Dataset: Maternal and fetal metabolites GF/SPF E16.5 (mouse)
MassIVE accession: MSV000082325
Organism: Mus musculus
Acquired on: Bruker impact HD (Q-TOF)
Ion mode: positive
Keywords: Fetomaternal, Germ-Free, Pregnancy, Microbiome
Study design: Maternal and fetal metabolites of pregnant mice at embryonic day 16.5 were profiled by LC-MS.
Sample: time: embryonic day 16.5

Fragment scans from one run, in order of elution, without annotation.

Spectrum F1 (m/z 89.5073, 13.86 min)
77.999 (31), 82.997 (7), 86.008 (9), 87.005 (100)

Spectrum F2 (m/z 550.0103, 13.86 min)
115.959 (28), 133.971 (10), 229.920 (3), 319.932 (3), 341.940 (3), 433.948 (3), 470.992 (3), 511.184 (3), 517.990 (2), 525.984 (2), 526.496 (5), 526.993 (100), 527.224 (3), 527.497 (27), 527.996 (15), 538.503 (11), 539.009 (3), 539.499 (3)

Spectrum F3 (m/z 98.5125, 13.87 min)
77.004 (2), 77.999 (29), 78.045 (2), 82.998 (14), 86.007 (9), 87.004 (100), 90.946 (5), 96.009 (30)

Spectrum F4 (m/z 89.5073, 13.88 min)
77.002 (4), 77.999 (18), 82.997 (5), 86.007 (7), 87.004 (100)

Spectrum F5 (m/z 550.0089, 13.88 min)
113.964 (7), 115.959 (31), 131.980 (4), 133.971 (7), 228.909 (4), 247.938 (4), 275.151 (3), 321.926 (5), 356.813 (3), 375.876 (3), 478.519 (3), 496.458 (3), 496.941 (2), 526.001 (9), 526.994 (100), 527.498 (22), 527.998 (4), 538.509 (14)

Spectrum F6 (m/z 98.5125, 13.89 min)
78.000 (25), 82.998 (3), 86.008 (7), 87.005 (100), 88.004 (4), 89.011 (3), 96.009 (23), 97.010 (4)

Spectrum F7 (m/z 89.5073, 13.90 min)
77.002 (3), 77.999 (28), 82.997 (6), 86.007 (10), 87.005 (100)

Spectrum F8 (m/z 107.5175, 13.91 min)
81.999 (56), 86.006 (86), 95.012 (100), 97.001 (61), 97.935 (36), 97.952 (53)

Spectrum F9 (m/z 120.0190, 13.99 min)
77.998 (11), 78.989 (6), 91.907 (13), 96.011 (13), 96.940 (7), 99.008 (20), 99.959 (17), 105.015 (8), 107.994 (26), 108.016 (100), 109.013 (7), 111.968 (35), 112.978 (13), 113.944 (8), 113.962 (33), 114.959 (17), 114.981 (8), 117.013 (10)

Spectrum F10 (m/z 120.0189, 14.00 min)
86.005 (7), 89.964 (7), 96.012 (10), 97.009 (11), 99.011 (29), 99.961 (7), 107.949 (5), 108.015 (100), 109.003 (7), 109.019 (15), 110.963 (6), 112.978 (13), 113.945 (14), 113.964 (26), 118.013 (9)

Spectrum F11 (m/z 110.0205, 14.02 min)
77.002 (3), 78.000 (31), 82.998 (7), 86.006 (8), 87.005 (100), 89.009 (2), 90.011 (2), 95.011 (3), 96.009 (23), 98.015 (11), 99.014 (37), 99.947 (6), 108.018 (2), 110.018 (2)

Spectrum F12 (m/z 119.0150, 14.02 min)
94.941 (7), 98.000 (9), 100.114 (10), 102.009 (8), 103.954 (10), 107.018 (10), 108.015 (100), 109.023 (16), 112.979 (8), 113.963 (15)

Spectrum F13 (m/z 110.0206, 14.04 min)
77.002 (3), 77.999 (33), 82.997 (10), 86.006 (10), 87.005 (100), 88.006 (4), 90.008 (4), 96.010 (29), 97.010 (4), 98.014 (13), 99.014 (49), 99.947 (6), 100.945 (2), 105.015 (2), 108.019 (3), 110.020 (6)

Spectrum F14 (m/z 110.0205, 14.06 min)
77.001 (2), 78.000 (43), 82.997 (8), 86.007 (8), 87.004 (100), 88.004 (3), 89.012 (2), 90.009 (2), 95.012 (4), 96.010 (25), 96.999 (4), 98.014 (11), 99.014 (44), 99.948 (9), 110.021 (5)

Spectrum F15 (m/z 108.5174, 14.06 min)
77.003 (6), 77.999 (18), 82.997 (12), 86.007 (16), 87.005 (100), 87.118 (2), 88.981 (3), 89.008 (6), 90.010 (3), 90.950 (4), 95.011 (5), 96.010 (32), 96.999 (3), 97.020 (3), 97.954 (5), 98.015 (9), 99.014 (3), 99.945 (4)

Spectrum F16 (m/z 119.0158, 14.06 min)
85.010 (13), 89.965 (9), 97.009 (16), 98.008 (15), 98.976 (12), 99.010 (29), 99.960 (10), 107.017 (11), 108.016 (100), 112.980 (47), 113.964 (10), 114.956 (14), 115.963 (14), 117.022 (19)

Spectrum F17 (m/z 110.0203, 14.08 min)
77.002 (4), 78.000 (27), 78.999 (2), 82.996 (6), 86.008 (9), 87.005 (100), 90.007 (5), 90.947 (4), 95.010 (3), 96.010 (20), 97.001 (5), 98.013 (13), 99.013 (37), 99.948 (8), 105.016 (3), 110.022 (5)

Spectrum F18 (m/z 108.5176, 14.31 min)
76.996 (17), 77.998 (32), 86.006 (15), 87.005 (100), 91.082 (14), 96.011 (19), 96.951 (16), 96.998 (15), 99.004 (17), 99.134 (12)

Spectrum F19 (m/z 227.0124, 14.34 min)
84.960 (18), 98.976 (26), 113.965 (33), 116.966 (30), 117.978 (20), 125.982 (15), 128.949 (19), 140.001 (100), 141.003 (14), 144.985 (38), 145.966 (23), 157.993 (39), 158.014 (62), 162.993 (20), 184.970 (40), 184.987 (55), 185.960 (20), 185.987 (51)

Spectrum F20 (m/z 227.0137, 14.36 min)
84.961 (46), 98.976 (100), 113.965 (59), 125.985 (22), 131.977 (28), 134.996 (16), 140.001 (100), 144.979 (25), 157.992 (32), 158.014 (22), 160.972 (14), 162.991 (14), 163.018 (23), 176.025 (26), 180.997 (19), 185.987 (13), 191.014 (15), 225.147 (14)

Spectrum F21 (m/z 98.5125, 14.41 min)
77.002 (63), 96.009 (61), 97.007 (100)

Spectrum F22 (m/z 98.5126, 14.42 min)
90.948 (67), 97.006 (100)

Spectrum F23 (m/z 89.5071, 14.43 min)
77.998 (40), 82.998 (17), 86.003 (7), 87.004 (100)

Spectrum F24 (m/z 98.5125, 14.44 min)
87.002 (100)

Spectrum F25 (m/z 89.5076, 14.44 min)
76.997 (5), 78.001 (33), 86.007 (8), 87.005 (100)

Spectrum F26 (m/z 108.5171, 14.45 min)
77.002 (94), 77.999 (69), 87.004 (89), 94.885 (67), 96.010 (100), 99.018 (33)

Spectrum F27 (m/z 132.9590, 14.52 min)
82.978 (17), 86.097 (76), 87.096 (6), 90.949 (10), 112.018 (13), 113.939 (13), 114.964 (11), 115.976 (14), 118.911 (7), 121.970 (8), 121.996 (14), 132.957 (100)

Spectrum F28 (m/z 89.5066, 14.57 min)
83.001 (13), 86.007 (13), 87.005 (100)

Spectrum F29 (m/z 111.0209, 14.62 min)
79.003 (29), 87.005 (61), 88.004 (46), 91.990 (16), 92.092 (17), 96.011 (83), 96.957 (27), 98.996 (32), 99.014 (100), 111.020 (55)

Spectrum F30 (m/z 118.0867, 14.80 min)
98.976 (22), 118.086 (100)

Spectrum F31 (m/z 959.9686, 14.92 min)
201.030 (10), 453.810 (10), 476.829 (13), 533.043 (18), 539.154 (10), 544.718 (10), 557.254 (10), 670.230 (11), 737.797 (13), 756.262 (12), 775.137 (13), 775.327 (13), 790.000 (11), 793.678 (10), 825.977 (13), 843.650 (9), 922.011 (24), 959.964 (100)

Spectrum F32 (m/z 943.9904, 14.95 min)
361.005 (8), 422.814 (8), 488.755 (8), 522.788 (8), 529.392 (10), 545.059 (6), 712.802 (8), 750.779 (12), 767.865 (7), 779.222 (8), 790.983 (10), 820.252 (7), 823.879 (7), 827.549 (8), 835.012 (7), 925.342 (8), 941.435 (12), 943.990 (100)

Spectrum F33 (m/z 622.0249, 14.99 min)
240.880 (9), 265.946 (9), 267.940 (9), 268.924 (18), 274.931 (12), 281.758 (11), 289.945 (14), 290.926 (13), 349.943 (10), 370.045 (9), 393.968 (11), 435.255 (10), 478.293 (9), 482.891 (11), 513.657 (10), 522.841 (10), 558.006 (11), 622.029 (100)

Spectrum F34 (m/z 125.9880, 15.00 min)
81.055 (15), 82.996 (3), 83.058 (5), 84.963 (57), 85.052 (4), 86.944 (9), 97.052 (6), 97.991 (14), 98.061 (6), 100.990 (6), 102.971 (9), 106.963 (6), 110.975 (24), 115.030 (9), 123.056 (9), 124.039 (100), 124.062 (27), 124.090 (20)

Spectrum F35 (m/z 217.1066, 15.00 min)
90.948 (21), 98.977 (36), 100.945 (31), 111.986 (7), 116.983 (7), 132.958 (100), 133.961 (7), 142.954 (28), 150.969 (71), 155.973 (42), 158.938 (18), 173.963 (46), 174.045 (7), 174.971 (12), 191.972 (55), 192.999 (13), 209.981 (20), 210.991 (6)

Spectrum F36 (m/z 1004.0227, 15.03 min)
84.083 (13), 84.912 (11), 327.951 (10), 445.245 (11), 445.817 (11), 507.403 (14), 537.626 (11), 564.802 (11), 571.672 (10), 744.276 (18), 807.627 (11), 808.708 (13), 817.237 (15), 846.226 (12), 846.523 (12), 905.659 (12), 921.396 (11), 943.980 (100)
